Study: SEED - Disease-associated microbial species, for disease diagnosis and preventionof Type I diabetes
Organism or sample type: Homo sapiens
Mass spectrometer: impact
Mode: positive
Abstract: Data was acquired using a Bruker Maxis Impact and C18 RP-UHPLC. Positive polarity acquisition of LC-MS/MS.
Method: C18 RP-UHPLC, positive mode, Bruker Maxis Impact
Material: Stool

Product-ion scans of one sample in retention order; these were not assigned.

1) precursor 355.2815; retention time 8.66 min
354.4069, 51%
355.2805, 100%
355.4096, 13%

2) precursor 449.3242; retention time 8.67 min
95.0848, 5%
446.3324, 4%
446.3871, 4%
447.2958, 6%
447.3286, 6%
447.3886, 3%
447.4255, 5%
449.3243, 100%

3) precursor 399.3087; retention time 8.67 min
81.0704, 9%
95.0849, 9%
107.0852, 7%
109.1005, 45%
123.1156, 6%
135.1154, 17%
149.1319, 15%
163.1472, 14%
371.3647, 9%
399.3085, 100%

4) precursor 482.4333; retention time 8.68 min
85.0292, 4%
96.0819, 3%
386.3808, 7%
449.3900, 7%
479.3530, 7%
479.4031, 5%
480.3200, 4%
480.4199, 40%
480.5532, 4%
482.4328, 100%

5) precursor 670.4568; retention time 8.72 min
117.0899, 1%
145.1327, 1%
175.1312, 1%
447.2888, 1%
667.4455, 2%
667.5117, 3%
667.8892, 1%
668.4622, 1%
668.5109, 2%
670.4564, 100%

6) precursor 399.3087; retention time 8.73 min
95.0855, 13%
107.0866, 12%
109.0999, 14%
135.1174, 12%
137.1310, 10%
149.1324, 16%
163.1466, 11%
261.2592, 8%
371.3682, 14%
399.3079, 100%

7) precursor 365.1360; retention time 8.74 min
90.9768, 8%
95.0855, 4%
131.0838, 4%
145.1015, 12%
158.9636, 5%
159.1173, 13%
226.9538, 6%
300.8849, 6%
363.3772, 5%
365.1368, 100%

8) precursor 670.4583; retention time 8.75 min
117.0912, 1%
175.1326, 1%
389.2545, 1%
447.2946, 1%
505.3366, 1%
667.3878, 1%
667.4437, 1%
667.5056, 1%
668.4536, 1%
670.4575, 100%

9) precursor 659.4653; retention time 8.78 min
117.0912, 60%
175.1329, 37%
305.1577, 35%
331.2089, 29%
389.2522, 63%
447.2925, 44%
505.3332, 38%
563.3795, 36%
621.4175, 35%
657.4876, 100%

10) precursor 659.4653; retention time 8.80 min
117.0913, 44%
175.1333, 47%
305.1566, 31%
389.2511, 50%
447.2925, 49%
505.3333, 39%
563.3786, 49%
621.4246, 30%
657.4954, 100%
659.4727, 60%

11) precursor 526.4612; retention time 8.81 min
159.1499, 4%
436.3966, 4%
488.4239, 5%
506.4370, 19%
507.4391, 8%
508.4492, 8%
523.6018, 8%
524.3644, 6%
524.4462, 64%
526.4620, 100%

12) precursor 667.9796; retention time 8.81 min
117.0905, 40%
175.1311, 31%
389.2535, 39%
447.2949, 49%
505.3373, 31%
524.5070, 54%
664.4458, 87%
664.9428, 100%
665.4600, 85%
666.4610, 53%

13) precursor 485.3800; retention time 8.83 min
102.0898, 7%
165.0905, 7%
447.3235, 7%
466.4407, 40%
467.4463, 9%
482.3447, 7%
482.4313, 63%
483.3462, 33%
483.4398, 39%
485.3805, 100%

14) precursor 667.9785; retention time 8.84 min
157.1030, 12%
389.2484, 13%
447.2910, 13%
459.3251, 12%
524.5049, 65%
525.5055, 24%
664.4391, 100%
664.9406, 94%
665.4592, 51%
665.9449, 20%

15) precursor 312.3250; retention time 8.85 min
88.0759, 12%
105.0317, 18%
149.0595, 48%
310.3061, 6%
312.3249, 100%

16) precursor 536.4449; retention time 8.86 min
120.0824, 3%
121.0821, 2%
135.1147, 2%
166.0860, 5%
533.3793, 9%
533.4501, 4%
534.3433, 3%
534.3896, 7%
534.4622, 14%
536.4453, 100%

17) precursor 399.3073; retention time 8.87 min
83.0854, 4%
95.0854, 6%
107.0829, 4%
109.1015, 8%
135.1172, 7%
149.1308, 8%
163.1450, 7%
383.3321, 4%
397.3264, 20%
399.3058, 100%

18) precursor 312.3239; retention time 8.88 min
88.0764, 8%
95.0866, 3%
105.0324, 12%
149.0585, 21%
310.3076, 5%
312.3251, 100%

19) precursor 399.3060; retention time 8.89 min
83.0855, 5%
109.1008, 6%
135.1168, 6%
149.1284, 5%
159.1136, 7%
163.1471, 5%
175.1109, 10%
203.1804, 6%
383.3374, 5%
399.3062, 100%

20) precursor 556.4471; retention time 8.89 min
121.0638, 3%
436.3900, 10%
437.3937, 5%
553.3595, 6%
553.4068, 9%
553.4804, 6%
554.3728, 31%
554.4819, 6%
554.8690, 14%
556.4489, 100%

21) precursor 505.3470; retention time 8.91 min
132.1013, 5%
135.1161, 3%
149.1316, 3%
371.3631, 3%
461.3248, 4%
502.3493, 4%
502.4614, 10%
503.3646, 4%
503.4589, 6%
505.3463, 100%

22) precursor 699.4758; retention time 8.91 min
117.0915, 1%
226.9531, 2%
349.1763, 1%
459.3212, 3%
664.4388, 2%
696.4549, 3%
697.4619, 5%
697.5324, 2%
697.9599, 2%
699.4743, 100%

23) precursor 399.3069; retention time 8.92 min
81.0696, 8%
95.0849, 9%
109.0996, 5%
137.1313, 4%
147.1202, 5%
163.1454, 6%
175.1095, 6%
371.3688, 4%
383.3343, 5%
399.3054, 100%

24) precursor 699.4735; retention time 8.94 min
117.0908, 1%
175.1306, 1%
349.1817, 1%
447.2870, 1%
679.4574, 1%
696.4389, 1%
696.9514, 1%
697.4562, 2%
697.9587, 1%
699.4745, 100%

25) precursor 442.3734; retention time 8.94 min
109.1007, 11%
135.1138, 10%
149.0954, 15%
233.1880, 13%
235.1667, 18%
287.2343, 28%
423.3625, 14%
439.4113, 100%
440.4120, 32%
442.3734, 86%

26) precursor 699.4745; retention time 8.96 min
117.0903, 1%
331.2060, 1%
389.2505, 1%
447.2906, 1%
505.3312, 1%
696.4592, 1%
697.4568, 1%
697.5287, 1%
697.9554, 1%
699.4747, 100%

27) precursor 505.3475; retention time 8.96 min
121.0632, 2%
132.1015, 2%
149.1343, 2%
386.3755, 6%
488.4247, 5%
502.3444, 4%
502.4620, 6%
503.3646, 6%
503.4569, 4%
505.3473, 100%

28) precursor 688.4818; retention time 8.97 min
117.0909, 40%
389.2493, 29%
447.2889, 38%
505.3346, 36%
563.3708, 26%
679.4561, 31%
685.4800, 38%
686.4457, 100%
686.4988, 29%
686.9503, 59%

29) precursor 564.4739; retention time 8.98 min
137.0578, 2%
158.9629, 3%
226.9487, 3%
251.1244, 2%
546.4610, 2%
547.4742, 2%
561.3712, 6%
562.3859, 5%
562.4584, 11%
564.4743, 100%

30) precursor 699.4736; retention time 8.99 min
117.0905, 1%
175.1326, 1%
389.2461, 1%
447.2907, 1%
505.3302, 1%
621.4143, 1%
696.4581, 1%
697.4525, 1%
697.9630, 1%
699.4732, 100%

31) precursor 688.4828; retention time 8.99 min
117.0899, 56%
175.1308, 29%
389.2495, 38%
447.2910, 59%
505.3275, 29%
563.3737, 28%
621.4119, 27%
685.4719, 37%
686.4515, 100%
686.9482, 71%

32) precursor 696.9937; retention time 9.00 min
117.0891, 20%
389.2477, 27%
447.2907, 32%
505.3384, 32%
506.3456, 15%
563.3693, 24%
693.4490, 100%
694.4576, 92%
694.5615, 20%
695.4574, 45%

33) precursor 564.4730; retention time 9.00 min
137.0580, 2%
158.9637, 3%
226.9501, 4%
546.4608, 5%
547.4658, 2%
561.3135, 1%
561.4009, 7%
561.4711, 3%
562.4564, 15%
564.4745, 100%

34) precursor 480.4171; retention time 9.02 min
339.2252, 3%
386.3781, 5%
462.4063, 54%
463.4100, 26%
464.4155, 4%
466.4395, 4%
477.3384, 3%
477.4333, 2%
478.4044, 3%
480.4169, 100%

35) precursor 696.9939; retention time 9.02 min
117.0897, 15%
389.2485, 21%
447.2883, 18%
505.3372, 40%
563.3713, 19%
621.4097, 14%
693.4502, 100%
694.4580, 68%
694.5780, 15%
695.4601, 34%

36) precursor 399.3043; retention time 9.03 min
109.0984, 4%
135.1125, 5%
151.1479, 4%
371.3675, 3%
397.2886, 4%
399.3059, 100%

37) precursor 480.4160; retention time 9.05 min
339.2271, 4%
386.3745, 7%
462.4062, 81%
463.4080, 32%
464.4130, 3%
466.4383, 4%
477.3509, 10%
478.3540, 6%
478.4032, 4%
480.4175, 100%

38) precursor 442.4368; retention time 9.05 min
72.0823, 4%
95.0853, 4%
123.1147, 3%
149.1321, 3%
163.1455, 3%
439.3541, 20%
439.4097, 58%
440.3582, 14%
440.4144, 14%
442.4374, 100%

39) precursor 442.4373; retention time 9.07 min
72.0811, 4%
95.0844, 3%
109.1002, 4%
149.1314, 5%
163.1442, 3%
439.3530, 16%
439.4089, 48%
440.3532, 9%
440.4134, 16%
442.4371, 100%

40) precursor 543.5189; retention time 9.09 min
114.0910, 6%
143.1056, 7%
145.1317, 14%
173.1632, 5%
540.4244, 6%
540.4769, 11%
541.3428, 8%
541.4053, 21%
541.4764, 10%
543.5192, 100%

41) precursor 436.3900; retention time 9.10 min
434.3709, 1%
436.3895, 100%

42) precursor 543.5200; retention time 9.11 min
128.1067, 4%
145.1323, 13%
173.1622, 4%
337.1023, 9%
540.4172, 3%
540.4747, 11%
541.3506, 8%
541.4032, 18%
541.4736, 6%
543.5200, 100%

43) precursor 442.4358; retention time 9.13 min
72.0813, 1%
95.0838, 2%
135.1150, 2%
149.1320, 2%
163.1469, 2%
439.3527, 5%
439.4069, 22%
440.3574, 4%
440.4109, 6%
442.4360, 100%

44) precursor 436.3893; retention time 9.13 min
434.3768, 1%
436.3895, 100%

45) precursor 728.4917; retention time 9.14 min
117.0899, 1%
175.1296, 1%
186.1217, 1%
505.3313, 1%
599.4279, 1%
724.9612, 5%
725.4645, 4%
725.9678, 1%
726.4658, 1%
728.4926, 100%

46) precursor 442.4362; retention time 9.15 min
72.0810, 4%
95.0842, 2%
109.1001, 2%
135.1153, 1%
149.1306, 2%
163.1476, 2%
371.3633, 2%
439.4079, 17%
440.4131, 6%
442.4361, 100%

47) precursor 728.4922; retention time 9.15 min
117.0893, 1%
505.3297, 1%
563.3694, 1%
599.4241, 1%
621.4097, 1%
724.9634, 3%
725.4654, 2%
725.5302, 1%
725.9652, 1%
728.4911, 100%

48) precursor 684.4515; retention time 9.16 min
365.1335, 3%
367.1342, 3%
661.9464, 4%
664.0902, 3%
680.9382, 19%
681.4385, 19%
681.9409, 7%
682.4464, 4%
682.5101, 6%
684.4477, 100%

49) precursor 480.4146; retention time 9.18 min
462.4041, 100%
463.4076, 37%
464.4125, 6%
477.3502, 10%
478.3531, 6%
480.4147, 61%

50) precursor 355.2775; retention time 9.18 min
90.9756, 10%
240.9136, 5%
355.2783, 100%

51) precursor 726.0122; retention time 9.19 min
117.0898, 22%
337.1006, 55%
447.2885, 28%
505.3299, 22%
563.3724, 25%
621.4082, 17%
723.3835, 47%
723.5132, 34%
724.3889, 26%
724.4609, 100%

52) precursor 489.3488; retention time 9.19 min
90.9755, 4%
222.9081, 6%
233.1117, 52%
234.1120, 11%
235.1271, 8%
240.9143, 7%
486.4267, 4%
486.4580, 3%
487.3539, 100%
489.3516, 28%

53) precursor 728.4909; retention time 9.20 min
117.0894, 1%
337.1006, 4%
389.2466, 1%
447.2896, 1%
505.3315, 1%
563.3734, 1%
621.4109, 1%
724.9630, 1%
725.4578, 1%
728.4912, 100%

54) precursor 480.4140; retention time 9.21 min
462.4039, 100%
463.4073, 41%
464.4090, 6%
477.3497, 9%
478.3521, 4%
480.4147, 62%

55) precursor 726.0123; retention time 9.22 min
117.0908, 29%
175.1313, 23%
337.1004, 100%
389.2448, 41%
447.2873, 48%
505.3313, 31%
563.3699, 27%
723.3871, 41%
723.5046, 29%
724.4617, 87%

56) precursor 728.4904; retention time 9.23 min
117.0894, 1%
337.0999, 2%
389.2443, 1%
447.2852, 1%
505.3301, 1%
563.3705, 1%
621.4107, 1%
725.4660, 1%
728.4907, 100%

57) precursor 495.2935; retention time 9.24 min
90.9755, 1%
158.9609, 1%
226.9473, 1%
492.3629, 1%
492.4178, 1%
493.3305, 1%
493.3700, 1%
493.4232, 1%
493.6506, 1%
495.2938, 100%

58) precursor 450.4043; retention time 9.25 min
448.3858, 3%
450.4043, 100%

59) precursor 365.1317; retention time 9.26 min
90.9756, 24%
105.0325, 3%
158.9624, 16%
226.9491, 7%
243.0938, 6%
300.8841, 4%
363.2032, 4%
363.3313, 18%
363.3648, 5%
365.1319, 100%

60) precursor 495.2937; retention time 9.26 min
90.9767, 1%
158.9633, 3%
226.9521, 1%
242.2803, 1%
360.8451, 1%
492.3177, 1%
492.3707, 2%
493.3266, 1%
493.3962, 2%
495.2944, 100%
